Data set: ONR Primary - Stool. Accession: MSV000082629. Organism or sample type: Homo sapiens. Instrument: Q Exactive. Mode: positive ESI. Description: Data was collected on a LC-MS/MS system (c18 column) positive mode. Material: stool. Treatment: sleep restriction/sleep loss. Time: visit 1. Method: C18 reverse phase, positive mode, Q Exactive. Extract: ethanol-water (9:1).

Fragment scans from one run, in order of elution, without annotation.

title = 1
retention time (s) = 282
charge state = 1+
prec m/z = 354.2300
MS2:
(55.0547 172) (67.0546 260) (69.0702 137) (71.0858 155)
(79.0545 125) (81.0700 277) (83.0856 182) (93.0699 215)
(95.0491 150) (95.0855 267) (97.0646 136) (97.1012 149)
(99.0441 123) (99.0804 138) (105.0699 115) (107.0855 253)
(109.0648 168) (109.1012 189) (111.0805 163) (119.0854 182)
(121.1010 184) (123.0805 182) (125.0961 228) (131.0854 115)
(133.1013 152) (135.0805 108) (137.0962 107) (139.0753 108)
(145.1012 117) (151.1120 212) (153.0907 133) (159.1167 106)
(167.1065 125) (183.1020 129) (261.1841 115) (354.2334 999)

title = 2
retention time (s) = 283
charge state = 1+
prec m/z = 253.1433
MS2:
(67.0546 520) (69.0339 314) (69.0702 425) (71.0495 376)
(81.0700 832) (85.0650 390) (91.0542 400) (93.0700 724)
(95.0492 481) (95.0855 643) (97.0648 541) (99.0440 620)
(99.0804 347) (105.0699 576) (107.0855 783) (109.0647 659)
(109.1010 559) (111.0803 634) (119.0854 457) (121.0648 332)
(121.1014 380) (123.0807 458) (125.0599 304) (125.0961 588)
(127.0752 292) (133.1011 989) (147.1167 336) (149.0964 305)
(151.1116 400) (167.1068 338) (189.1274 313) (207.1380 393)
(217.1229 376) (235.1327 637) (235.1698 437) (253.1408 999)

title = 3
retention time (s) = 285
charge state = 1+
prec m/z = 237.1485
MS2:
(67.0545 228) (71.0858 256) (79.0542 198) (81.0700 541)
(83.0491 235) (93.0699 451) (95.0491 329) (95.0856 393)
(99.0440 302) (99.0804 316) (105.0699 218) (107.0854 508)
(109.0647 629) (109.1013 222) (119.0856 240) (121.0646 248)
(121.1011 268) (123.0804 251) (131.0853 223) (133.1011 250)
(135.0805 446) (135.1170 251) (137.0959 196) (139.0752 199)
(145.1011 301) (149.0962 388) (151.1115 289) (153.0907 247)
(159.1166 218) (163.1119 275) (177.0908 224) (178.1224 239)
(191.1067 201) (191.1431 289) (219.1377 422) (237.1470 999)

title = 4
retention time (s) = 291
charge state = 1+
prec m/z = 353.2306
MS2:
(55.0547 87) (67.0546 134) (69.0338 73) (69.0701 80)
(71.0858 88) (79.0543 83) (81.0700 223) (83.0854 72)
(93.0698 165) (95.0490 70) (95.0855 197) (97.0649 74)
(99.0440 87) (99.0804 84) (105.0696 72) (107.0856 179)
(109.0648 70) (109.1012 161) (111.0805 133) (119.0854 98)
(121.1009 130) (123.0805 125) (125.0960 145) (133.1012 119)
(135.0804 67) (135.1171 101) (139.0755 74) (145.1014 71)
(147.1163 82) (149.0960 68) (151.1120 68) (153.0912 66)
(163.1113 75) (167.1061 78) (173.1324 67) (353.2301 999)

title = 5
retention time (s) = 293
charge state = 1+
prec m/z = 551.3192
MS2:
(55.0547 385) (59.0495 327) (67.0546 336) (71.0494 386)
(81.0700 627) (83.0857 324) (93.0701 450) (95.0856 477)
(97.0649 335) (97.1011 522) (99.0443 558) (105.0698 324)
(107.0853 667) (109.0648 616) (109.1012 455) (111.0802 356)
(119.0854 367) (121.1012 388) (123.0421 397) (123.0801 590)
(125.0960 894) (133.1012 327) (135.0802 363) (145.1010 393)
(149.0962 414) (153.0912 374) (163.1117 350) (165.0908 398)
(189.1120 371) (191.1058 392) (193.1218 505) (227.1267 666)
(251.1251 362) (289.1790 400) (335.1820 999) (551.3196 779)

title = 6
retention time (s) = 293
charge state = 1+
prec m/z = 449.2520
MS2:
(67.0548 443) (71.0497 466) (81.0700 788) (85.0650 437)
(93.0698 999) (95.0494 569) (95.0856 963) (97.0653 443)
(99.0440 945) (99.0807 422) (107.0855 944) (109.0647 890)
(109.1015 575) (111.0804 606) (119.0854 767) (121.0653 425)
(121.1009 808) (123.0805 948) (125.0603 497) (125.0962 932)
(127.1114 691) (133.1008 689) (135.0803 891) (137.0965 520)
(139.0754 434) (145.1017 562) (147.1172 583) (149.0959 757)
(151.1122 425) (153.0914 506) (161.0968 534) (163.1118 837)
(165.0907 653) (165.1280 474) (167.1073 449) (261.1458 635)

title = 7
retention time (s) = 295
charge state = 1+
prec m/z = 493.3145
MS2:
(59.0495 367) (69.0338 324) (71.0494 510) (81.0700 453)
(83.0494 491) (85.0649 335) (93.0698 536) (95.0492 385)
(95.0856 586) (97.0649 349) (99.0441 967) (105.0698 439)
(107.0854 827) (109.0651 692) (109.1013 420) (111.0804 379)
(119.0854 395) (121.0649 323) (121.1013 385) (123.0804 789)
(125.0596 318) (125.0961 999) (127.1116 434) (133.1010 562)
(135.0803 525) (137.0595 432) (137.0962 376) (139.0754 338)
(149.0959 581) (151.0756 336) (153.0909 344) (155.1066 424)
(161.0960 403) (163.1117 567) (165.0910 546) (183.1015 457)

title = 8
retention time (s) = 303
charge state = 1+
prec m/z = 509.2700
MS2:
(67.0545 594) (69.0338 344) (69.0702 428) (71.0494 542)
(79.0546 388) (81.0700 791) (83.0493 351) (83.0856 356)
(93.0699 720) (95.0492 509) (95.0857 825) (97.1012 508)
(99.0440 632) (99.0804 445) (107.0854 927) (109.0645 469)
(109.1012 441) (111.0804 535) (119.0853 585) (121.1012 884)
(123.0803 544) (125.0961 999) (127.1114 464) (133.1012 552)
(135.0806 556) (135.1166 597) (145.1013 522) (147.1167 382)
(149.0960 460) (151.1120 502) (163.1116 848) (165.0907 378)
(167.1066 397) (181.1217 460) (227.1274 887) (509.2761 990)

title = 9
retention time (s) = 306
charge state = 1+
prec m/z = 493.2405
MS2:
(67.0544 46) (69.0336 47) (71.0493 54) (79.0540 42)
(81.0699 90) (83.0493 56) (85.0648 52) (93.0698 79)
(95.0492 55) (95.0854 84) (97.0649 59) (99.0440 103)
(105.0699 55) (107.0855 132) (109.0647 80) (109.1011 82)
(111.0803 68) (119.0854 61) (121.0644 41) (121.1008 42)
(123.0805 108) (125.0591 42) (125.0962 105) (127.1111 43)
(131.0852 41) (135.0806 60) (137.0960 53) (145.1007 42)
(147.1160 45) (149.0958 72) (161.0956 44) (163.1117 67)
(165.0913 61) (183.1007 52) (249.1094 76) (493.2378 999)

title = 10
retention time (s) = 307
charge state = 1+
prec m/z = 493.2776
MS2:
(69.0338 327) (71.0494 427) (81.0700 589) (83.0493 351)
(85.0649 330) (93.0698 725) (95.0492 436) (95.0855 771)
(97.0648 371) (99.0441 870) (105.0698 351) (107.0855 787)
(109.0648 505) (109.1012 677) (111.0802 421) (119.0854 525)
(121.1013 518) (123.0803 665) (125.0596 338) (125.0959 999)
(127.1118 459) (133.1013 344) (135.0800 430) (137.0965 498)
(141.0910 327) (145.1012 364) (147.1171 359) (149.0954 504)
(151.1119 387) (153.0912 389) (155.1064 356) (161.0960 440)
(163.1123 579) (165.0909 527) (183.1019 404) (205.1225 335)

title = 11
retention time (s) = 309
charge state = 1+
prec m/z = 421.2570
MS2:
(55.0548 51) (67.0547 59) (71.0495 70) (81.0700 100)
(83.0495 62) (85.0649 51) (93.0699 86) (95.0494 58)
(95.0856 128) (97.0650 65) (99.0439 96) (99.0807 66)
(105.0702 52) (107.0854 118) (109.0649 88) (109.1011 92)
(111.0807 57) (119.0852 78) (121.1013 96) (123.0803 85)
(125.0601 57) (125.0960 125) (127.1123 63) (133.1014 70)
(135.0807 74) (145.1017 69) (147.1174 71) (149.0961 111)
(151.1121 57) (153.0916 62) (155.1071 57) (161.0966 65)
(163.1123 53) (165.0918 54) (165.1279 52) (421.2591 999)

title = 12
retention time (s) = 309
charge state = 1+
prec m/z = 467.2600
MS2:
(69.0339 209) (71.0495 248) (81.0701 361) (83.0492 210)
(83.0857 290) (85.0650 273) (93.0699 427) (95.0492 313)
(95.0856 471) (97.0650 242) (97.1012 260) (99.0439 323)
(99.0804 243) (105.0699 251) (107.0855 539) (109.0646 279)
(109.1009 330) (111.0804 317) (119.0856 214) (121.1009 263)
(123.0804 359) (125.0596 242) (125.0961 512) (127.1116 213)
(133.1009 334) (135.0804 300) (135.1168 265) (145.1013 274)
(149.0963 371) (151.1120 249) (153.0908 258) (155.1067 207)
(161.0958 219) (163.1116 373) (167.1069 244) (467.2540 999)

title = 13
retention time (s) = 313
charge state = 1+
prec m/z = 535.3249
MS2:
(59.0497 286) (71.0495 259) (81.0700 347) (83.0491 277)
(85.0649 225) (93.0700 378) (95.0490 330) (95.0856 409)
(97.1013 368) (99.0440 258) (99.0805 244) (104.1070 223)
(105.0699 240) (107.0856 574) (109.0648 321) (109.1013 307)
(111.0804 255) (119.0856 260) (121.0645 234) (121.1010 281)
(123.0803 452) (125.0960 712) (127.1117 237) (133.1011 271)
(135.0803 282) (137.0961 224) (149.0960 388) (153.0909 280)
(161.0956 267) (163.1118 294) (165.0907 214) (179.1067 219)
(184.0730 393) (189.1120 242) (227.1268 283) (535.3319 999)

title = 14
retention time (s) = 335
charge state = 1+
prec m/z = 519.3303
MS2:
(59.0496 198) (67.0547 200) (71.0495 239) (81.0699 406)
(83.0492 262) (83.0857 233) (85.0649 254) (93.0698 399)
(95.0490 244) (95.0853 375) (97.0650 214) (97.1012 207)
(99.0805 228) (105.0698 280) (107.0855 424) (109.0646 240)
(109.1010 392) (111.0805 230) (119.0855 209) (121.0647 194)
(121.1011 320) (123.0805 435) (125.0961 680) (127.1117 399)
(133.1011 323) (135.0802 313) (137.0961 256) (149.0962 280)
(153.0909 227) (155.1066 228) (161.0960 221) (163.1122 340)
(184.0730 228) (205.1223 237) (227.1277 210) (519.3252 999)

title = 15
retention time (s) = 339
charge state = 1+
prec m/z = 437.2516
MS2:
(55.0547 176) (67.0546 360) (69.0702 178) (71.0494 206)
(71.0859 189) (79.0544 175) (81.0700 390) (83.0857 255)
(93.0699 344) (95.0491 200) (95.0855 490) (97.0648 222)
(97.1012 202) (99.0442 242) (99.0805 234) (105.0698 171)
(107.0855 422) (109.0648 220) (109.1013 321) (111.0806 292)
(119.0856 236) (121.1013 283) (123.0806 317) (125.0597 164)
(125.0960 433) (127.1119 208) (133.1012 302) (135.0804 206)
(135.1166 158) (145.1014 174) (147.1166 193) (149.0962 206)
(155.1068 196) (163.1117 260) (321.1674 200) (437.2474 999)

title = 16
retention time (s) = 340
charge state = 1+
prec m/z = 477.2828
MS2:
(67.0546 316) (71.0494 392) (81.0699 524) (83.0493 240)
(85.0647 288) (93.0698 435) (95.0492 286) (95.0856 556)
(97.0648 339) (99.0441 581) (99.0805 322) (107.0856 604)
(109.0648 562) (109.1011 490) (119.0856 368) (121.0648 268)
(121.1011 407) (123.0806 513) (125.0598 265) (125.0961 613)
(127.1117 302) (133.1017 401) (135.0803 417) (137.0960 335)
(145.1010 396) (149.0965 470) (151.0752 305) (151.1116 310)
(153.0912 318) (159.1168 260) (161.0964 313) (163.1116 604)
(165.0909 340) (183.1014 232) (205.1223 255) (477.2840 999)

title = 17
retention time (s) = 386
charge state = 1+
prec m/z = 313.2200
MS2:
(55.0547 26) (57.0339 29) (57.0703 111) (67.0546 50)
(69.0701 29) (71.0495 11) (71.0858 106) (79.0543 27)
(81.0700 338) (83.0856 40) (85.0648 48) (85.1013 60)
(93.0700 34) (95.0855 99) (97.1014 25) (99.0803 13)
(105.0698 13) (107.0490 66) (107.0853 16) (109.1013 50)
(119.0853 28) (121.1011 14) (123.0803 12) (123.1167 13)
(125.0961 26) (133.1012 33) (135.1163 13) (137.0959 16)
(145.1015 13) (147.1169 13) (151.1106 14) (157.1010 14)
(159.1171 116) (161.1325 14) (295.2059 14) (313.2157 999)

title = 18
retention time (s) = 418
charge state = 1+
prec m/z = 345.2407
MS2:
(67.0545 44) (69.0703 46) (71.0493 44) (79.0546 32)
(81.0700 135) (83.0855 29) (85.0650 49) (93.0699 70)
(95.0496 30) (95.0855 132) (99.0809 38) (105.0698 35)
(107.0856 54) (109.1012 66) (111.0803 41) (119.0858 44)
(121.0650 51) (123.0805 58) (127.1118 37) (131.0854 42)
(145.1003 52) (147.1174 42) (149.0965 59) (151.1119 46)
(155.1071 31) (157.1031 30) (159.1166 53) (161.1326 39)
(175.1116 293) (195.1603 29) (201.1290 35) (207.1382 57)
(230.9827 32) (310.8052 31) (327.2310 154) (345.2393 999)

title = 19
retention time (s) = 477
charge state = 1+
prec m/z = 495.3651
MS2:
(81.0698 108) (83.0854 78) (89.0598 108) (109.1010 86)
(135.0217 73) (273.9196 101) (278.3312 77) (495.3680 999)

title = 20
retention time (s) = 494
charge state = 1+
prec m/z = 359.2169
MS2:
(107.0856 22) (129.1707 21) (301.2118 150) (315.2292 25)
(359.2167 999)

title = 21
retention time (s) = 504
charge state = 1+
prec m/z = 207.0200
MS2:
(83.0604 23) (113.9638 59) (115.9641 999) (116.9717 48)
(131.9741 21) (133.9746 357) (148.0872 43) (156.9904 22)
(165.1139 80) (165.9910 67) (184.0014 123)

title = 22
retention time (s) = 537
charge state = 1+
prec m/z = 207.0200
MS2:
(83.0605 28) (113.9637 42) (115.9640 999) (116.9718 39)
(124.0869 43) (133.9745 338) (148.0870 37) (165.1136 79)
(165.9910 77) (184.0014 105)

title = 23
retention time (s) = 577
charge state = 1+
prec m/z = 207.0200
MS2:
(70.9234 20) (115.9641 999) (116.9722 40) (133.9746 357)
(165.9909 47) (184.0016 118)

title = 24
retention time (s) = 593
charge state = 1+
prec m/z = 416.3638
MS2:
(150.0676 234) (151.0754 999) (152.0046 26) (152.0826 35)
(164.0832 46) (177.0910 144) (178.0952 31) (191.1072 257)
(416.3645 810)

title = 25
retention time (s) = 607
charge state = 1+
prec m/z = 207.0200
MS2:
(91.9096 25) (112.0833 20) (115.9641 999) (116.9717 77)
(133.9747 324) (165.9908 31) (184.0014 108)

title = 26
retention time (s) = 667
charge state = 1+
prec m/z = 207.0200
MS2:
(80.1057 25) (104.9976 25) (115.9641 999) (116.9721 45)
(124.8985 33) (133.9746 267) (184.0016 136)

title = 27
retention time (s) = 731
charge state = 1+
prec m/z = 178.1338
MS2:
(52.0503 11) (82.0788 13) (88.0215 19) (89.9638 17)
(96.9377 17) (102.9482 61) (119.0493 74) (131.9743 136)
(132.9588 20) (136.9641 15) (140.9516 29) (142.9670 23)
(146.9750 16) (147.9694 14) (149.9853 58) (150.9572 13)
(154.9414 23) (155.9746 129) (159.9701 15) (169.1225 16)
(172.9532 94) (178.1342 999)

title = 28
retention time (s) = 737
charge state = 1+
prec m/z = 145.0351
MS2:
(55.9349 34) (62.9294 115) (84.9597 216) (97.0075 107)
(102.9703 47) (103.9555 62) (121.9661 617) (122.0192 999)
(140.0299 49)
